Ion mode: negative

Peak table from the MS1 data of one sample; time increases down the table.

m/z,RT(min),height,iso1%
162.841,8.31,3.3e1,-
178.976,8.31,1.0e1,-
208.827,8.31,5.4e0,-
141.865,8.32,1.0e1,-
132.873,8.33,3.0e0,-
197.812,8.34,2.8e1,-
195.810,8.34,2.6e1,-
184.878,8.34,5.0e0,-
102.948,8.35,2.4e1,-
161.931,8.35,4.1e0,-
134.984,8.35,1.2e1,-
153.872,8.35,9.1e0,-
128.931,8.35,5.1e0,-
163.860,8.36,1.5e1,-
145.935,8.36,1.0e1,-
207.835,8.36,9.1e0,-
302.778,8.36,3.0e0,-
123.903,8.37,8.1e0,-
104.925,8.37,6.1e0,-
137.008,8.38,4.3e1,-
206.827,8.38,5.1e0,-
345.954,8.38,3.0e0,-
101.940,8.40,9.8e0,-
170.832,8.41,3.1e1,-
182.862,8.41,6.1e0,-
199.805,8.41,2.4e1,-
151.877,8.41,6.1e0,-
206.972,8.42,1.5e1,-
143.864,8.45,1.0e1,-
291.807,8.45,3.0e0,-
219.851,8.46,4.4e0,-
197.806,8.46,3.7e1,-
115.919,8.46,2.9e1,-
102.950,8.46,2.2e1,-
168.835,8.46,1.7e1,-
174.824,8.46,1.4e1,-
134.877,8.46,9.0e0,-
101.944,8.46,6.1e0,-
113.928,8.46,3.0e0,-
127.872,8.47,3.1e1,-
